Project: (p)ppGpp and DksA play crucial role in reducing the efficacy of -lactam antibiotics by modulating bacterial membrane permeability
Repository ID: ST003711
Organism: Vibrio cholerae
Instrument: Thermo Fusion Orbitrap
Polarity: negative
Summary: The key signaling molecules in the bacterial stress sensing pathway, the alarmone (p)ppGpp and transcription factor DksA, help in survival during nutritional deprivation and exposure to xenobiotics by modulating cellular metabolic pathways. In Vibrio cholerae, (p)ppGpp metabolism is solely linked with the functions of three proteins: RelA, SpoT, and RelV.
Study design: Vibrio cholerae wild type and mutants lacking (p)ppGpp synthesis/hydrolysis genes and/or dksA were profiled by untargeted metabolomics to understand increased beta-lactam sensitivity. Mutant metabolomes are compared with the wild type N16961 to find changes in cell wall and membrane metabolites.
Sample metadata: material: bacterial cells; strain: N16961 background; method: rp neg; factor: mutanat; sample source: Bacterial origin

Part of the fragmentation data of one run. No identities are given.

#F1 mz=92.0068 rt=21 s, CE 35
89.9586 73
89.0661 80
86.9474 95
83.9166 86
83.9137 84
78.1100 100
76.0701 84
71.9554 96
70.9260 79
70.0533 85
69.0342 93
62.9527 83
62.8844 95
61.9458 81
61.0852 74
57.0078 81
50.9291 77
50.0449 79

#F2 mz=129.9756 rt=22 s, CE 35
61.9881 100

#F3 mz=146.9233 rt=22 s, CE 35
61.9881 100

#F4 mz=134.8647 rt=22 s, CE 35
134.8651 100
113.2509 9
107.0639 10
89.0240 24
61.8488 10

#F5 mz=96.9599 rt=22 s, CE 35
96.9598 100
79.9571 49
78.9588 49
59.7949 5
57.8601 4
54.4813 4

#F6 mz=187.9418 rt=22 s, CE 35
173.5431 13
159.8783 32
142.6845 4
141.8678 100
101.4637 5
70.7779 4
61.9881 39
59.2541 4
51.4686 5
50.6102 4

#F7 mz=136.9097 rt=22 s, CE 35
133.9328 54
126.8823 52
93.0343 100

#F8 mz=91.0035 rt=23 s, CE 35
84.2968 100
69.0428 99
62.5886 89
61.1024 85
57.3194 92
52.5353 78
50.6479 84
50.2792 87

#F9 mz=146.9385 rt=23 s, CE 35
61.9881 100

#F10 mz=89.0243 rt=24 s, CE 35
89.0241 100
80.7563 14

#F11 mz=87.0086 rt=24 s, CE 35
77.3028 99
73.1434 100
59.3043 95

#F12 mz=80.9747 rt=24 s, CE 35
76.2210 74
69.7011 85
60.5562 89
57.1306 77
55.6424 82
55.1633 100
53.6015 84
51.3146 74

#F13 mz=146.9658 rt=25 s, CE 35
61.9881 100

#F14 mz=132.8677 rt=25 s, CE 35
132.8676 100
128.3544 10
123.7163 9
99.5874 10
97.2789 9
79.7340 10
61.5455 9
56.0529 9
54.8190 10
54.1697 8
53.0002 11
51.8113 9

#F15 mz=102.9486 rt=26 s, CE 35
81.9680 100
80.1391 86
78.4935 83
66.1557 93
64.9933 86
56.8904 78
52.6845 76
50.3226 93

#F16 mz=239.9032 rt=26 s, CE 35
235.0979 96
213.9818 88
184.1546 100
159.1849 95
137.8844 93
134.9081 95
56.0734 80

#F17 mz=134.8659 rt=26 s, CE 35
134.8650 100
129.5357 11
121.9974 11
109.6567 11
107.6250 10
105.7008 12
105.2135 11
89.0239 42
63.3975 10
63.1574 11
61.4659 10
56.2170 10

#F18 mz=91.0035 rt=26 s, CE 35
75.5382 88
67.4009 85
65.9019 87
65.1981 86
63.4171 85
61.7548 81
59.9662 94
52.4023 100

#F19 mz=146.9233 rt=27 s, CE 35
61.9881 100

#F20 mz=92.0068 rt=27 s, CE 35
82.5908 100
73.8912 89
73.4868 93
58.5725 94
52.2455 94

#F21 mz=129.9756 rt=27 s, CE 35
61.9881 100

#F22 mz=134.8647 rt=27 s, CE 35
134.8650 100
89.0239 38
88.1111 10
69.2887 12
68.6048 13

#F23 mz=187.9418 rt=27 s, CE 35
159.8783 24
147.9962 6
141.8678 100
83.9903 6
61.9880 41

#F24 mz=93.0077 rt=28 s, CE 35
83.5033 94
73.9635 100
73.3508 83
72.3200 88
70.4712 81
70.4334 86
68.3865 95
53.3918 88

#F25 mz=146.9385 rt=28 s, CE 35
61.9881 100

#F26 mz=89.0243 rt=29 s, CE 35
89.0242 100
80.7917 21
61.7353 24

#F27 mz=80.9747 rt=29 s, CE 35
72.7001 76
55.6963 84
53.7203 91
51.4903 100

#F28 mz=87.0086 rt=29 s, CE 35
83.7415 89
78.0027 98
73.5512 75
66.2883 100
60.6452 88
55.6909 95
54.3370 81

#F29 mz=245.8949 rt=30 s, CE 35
233.2407 9
205.7796 11
202.0854 8
199.9012 24
175.9864 10
149.9970 12
85.8734 10
61.9881 100

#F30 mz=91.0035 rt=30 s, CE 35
87.0744 91
82.0804 98
75.2803 99
70.4388 100
54.9728 92
